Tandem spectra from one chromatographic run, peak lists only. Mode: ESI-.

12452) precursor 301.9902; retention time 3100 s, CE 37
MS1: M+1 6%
{"mz": [102.0564,126.9054,174.0778],
 "intensity": [3,100,2]}

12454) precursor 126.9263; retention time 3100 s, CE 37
{"mz": [126.9053,127.0496],
 "intensity": [100,1]}

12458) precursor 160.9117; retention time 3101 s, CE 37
{"mz": [57.9226,98.0096,139.0678,155.1969,160.9120],
 "intensity": [13,11,11,13,100]}

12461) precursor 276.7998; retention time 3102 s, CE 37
{"mz": [126.9053,276.8000],
 "intensity": [100,81]}

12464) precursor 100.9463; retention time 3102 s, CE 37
{"mz": [84.9514,100.9464],
 "intensity": [5,100]}

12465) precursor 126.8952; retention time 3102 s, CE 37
{"mz": [126.9053,127.0498],
 "intensity": [100,1]}

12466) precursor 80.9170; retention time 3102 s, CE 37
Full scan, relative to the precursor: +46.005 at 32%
{"mz": [58.6641,59.6826,80.9170],
 "intensity": [1,2,100]}

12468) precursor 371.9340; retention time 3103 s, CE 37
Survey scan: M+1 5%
{"mz": [126.9053],
 "intensity": [100]}

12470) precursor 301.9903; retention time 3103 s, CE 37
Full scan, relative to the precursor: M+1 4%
{"mz": [53.2077,62.5744,73.9461,100.2502,126.9054,130.4189,251.8913,260.5256],
 "intensity": [4,5,5,5,100,5,6,5]}

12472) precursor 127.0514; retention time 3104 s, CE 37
{"mz": [126.9054],
 "intensity": [100]}

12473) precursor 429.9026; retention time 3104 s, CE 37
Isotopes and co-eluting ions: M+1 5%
{"mz": [51.1912,51.6636,52.5450,66.1395,73.0118,79.3634,90.6089,104.1383,108.3355,126.9054,135.5397],
 "intensity": [3,2,2,2,3,3,3,3,3,100,3]}

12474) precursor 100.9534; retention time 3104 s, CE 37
{"mz": [84.9513],
 "intensity": [100]}

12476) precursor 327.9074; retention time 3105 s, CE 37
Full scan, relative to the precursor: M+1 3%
{"mz": [126.9053],
 "intensity": [100]}

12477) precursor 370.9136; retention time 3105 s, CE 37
{"mz": [52.6288,70.2942,71.7335,76.7989,95.1554,101.8467,110.4756,126.9055,129.4992,129.5108,321.4615],
 "intensity": [4,3,13,4,3,3,3,100,4,3,3]}

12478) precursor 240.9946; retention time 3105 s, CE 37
{"mz": [67.0302,75.0089,101.2376],
 "intensity": [7,100,10]}

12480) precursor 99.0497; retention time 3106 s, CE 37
{"mz": [82.9543],
 "intensity": [100]}

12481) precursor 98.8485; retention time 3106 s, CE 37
{"mz": [82.9543],
 "intensity": [100]}

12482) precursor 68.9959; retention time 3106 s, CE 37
{"mz": [68.9958,69.0096],
 "intensity": [100,39]}

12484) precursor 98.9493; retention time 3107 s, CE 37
{"mz": [82.9543,98.9493],
 "intensity": [4,100]}

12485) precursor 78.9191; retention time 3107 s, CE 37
{"mz": [50.3584,71.9374,71.9406,78.9191],
 "intensity": [2,1,2,100]}

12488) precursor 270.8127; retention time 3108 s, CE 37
{"mz": [126.9053,270.8130],
 "intensity": [100,3]}

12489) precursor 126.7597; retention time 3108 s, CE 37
{"mz": [126.9053],
 "intensity": [100]}

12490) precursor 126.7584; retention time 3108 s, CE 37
{"mz": [126.9054,127.0494],
 "intensity": [100,1]}

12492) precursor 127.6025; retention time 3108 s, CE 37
{"mz": [66.0954,69.2113,71.3256,89.7906],
 "intensity": [17,19,100,16]}

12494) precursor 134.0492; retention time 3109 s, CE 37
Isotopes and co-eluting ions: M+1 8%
{"mz": [51.4833,54.4249,85.1614,92.0256,107.0370,119.7293,124.2505,134.0475],
 "intensity": [4,3,3,4,27,4,4,100]}

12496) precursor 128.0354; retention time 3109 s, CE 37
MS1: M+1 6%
{"mz": [65.8812,93.9569,128.0357],
 "intensity": [6,6,100]}

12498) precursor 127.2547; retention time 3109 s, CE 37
{"mz": [126.9052],
 "intensity": [100]}

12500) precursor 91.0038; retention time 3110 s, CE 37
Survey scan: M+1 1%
{"mz": [53.8636,61.0115,71.7738,74.4737],
 "intensity": [93,100,95,100]}

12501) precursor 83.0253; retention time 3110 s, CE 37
{"mz": [63.3072,64.6690,72.3964,76.3099,83.0251],
 "intensity": [3,4,6,4,100]}

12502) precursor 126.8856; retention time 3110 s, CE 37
{"mz": [126.9053],
 "intensity": [100]}

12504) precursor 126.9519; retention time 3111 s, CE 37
{"mz": [126.9053,127.0497],
 "intensity": [100,1]}

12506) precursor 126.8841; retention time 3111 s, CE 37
{"mz": [126.9053,127.0516],
 "intensity": [100,1]}

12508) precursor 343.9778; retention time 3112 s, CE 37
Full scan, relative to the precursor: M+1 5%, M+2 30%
{"mz": [67.3876,70.5167,71.1187,98.9491,123.7938,153.2058,197.2448,246.9862],
 "intensity": [3,3,14,100,3,3,2,3]}

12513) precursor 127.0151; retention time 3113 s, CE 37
{"mz": [126.9054,127.0496],
 "intensity": [100,1]}

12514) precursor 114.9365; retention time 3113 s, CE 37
{"mz": [62.9307,68.9963,103.0834,114.9363],
 "intensity": [15,13,12,100]}

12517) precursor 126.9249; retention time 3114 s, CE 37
{"mz": [126.9053,127.0517],
 "intensity": [100,1]}

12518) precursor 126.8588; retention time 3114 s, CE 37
{"mz": [126.9053,127.0516],
 "intensity": [100,1]}

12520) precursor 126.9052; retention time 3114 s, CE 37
{"mz": [126.9053],
 "intensity": [100]}

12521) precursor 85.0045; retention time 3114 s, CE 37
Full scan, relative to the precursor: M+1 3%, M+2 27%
{"mz": [54.8574,56.9056,73.1321,79.3434,85.0046],
 "intensity": [17,18,27,18,100]}

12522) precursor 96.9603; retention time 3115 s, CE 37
{"mz": [54.4919,55.3158,78.9597,95.4056,96.9604],
 "intensity": [5,5,6,5,100]}

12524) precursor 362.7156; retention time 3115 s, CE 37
{"mz": [60.9851,126.9053,251.1119,362.7157],
 "intensity": [3,58,3,100]}

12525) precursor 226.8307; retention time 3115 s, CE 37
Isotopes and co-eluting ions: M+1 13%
{"mz": [99.9261,182.1088,226.8310],
 "intensity": [54,3,100]}

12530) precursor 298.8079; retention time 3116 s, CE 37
{"mz": [102.2399,112.0917,126.9056],
 "intensity": [17,21,100]}

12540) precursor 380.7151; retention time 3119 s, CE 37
{"mz": [126.9054,380.7157],
 "intensity": [100,9]}

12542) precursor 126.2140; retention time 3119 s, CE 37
{"mz": [74.2671,112.9468,126.2154],
 "intensity": [22,24,100]}

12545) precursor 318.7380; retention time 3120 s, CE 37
{"mz": [102.9417,126.9054,301.3001,318.7386],
 "intensity": [3,17,3,100]}

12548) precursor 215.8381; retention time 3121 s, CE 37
{"mz": [72.7355,86.1613,86.6523,126.9054,160.6420,215.8383],
 "intensity": [2,2,2,50,2,100]}

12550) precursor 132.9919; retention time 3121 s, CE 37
{"mz": [54.8131,68.9960,72.5584,80.1244,112.2309,119.7346],
 "intensity": [90,100,96,86,85,95]}

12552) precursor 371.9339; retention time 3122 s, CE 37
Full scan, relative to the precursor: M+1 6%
{"mz": [126.9054],
 "intensity": [100]}

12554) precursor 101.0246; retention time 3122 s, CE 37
{"mz": [84.9514],
 "intensity": [100]}

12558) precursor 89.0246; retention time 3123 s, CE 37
{"mz": [89.0247],
 "intensity": [100]}

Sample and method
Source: Mus musculus
Mass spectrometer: Thermo Q Exactive Plus Orbitrap
Treatment: 5 mM glutamine resupply after glutamine-free medium
Time: 60 min after glutamine
Genotype: GLS2 knockout
Material: primary hepatocytes
Sample: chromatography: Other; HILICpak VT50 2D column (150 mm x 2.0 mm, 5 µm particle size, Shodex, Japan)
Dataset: GLS2KO vs WT mouse hepatocytes
Accession: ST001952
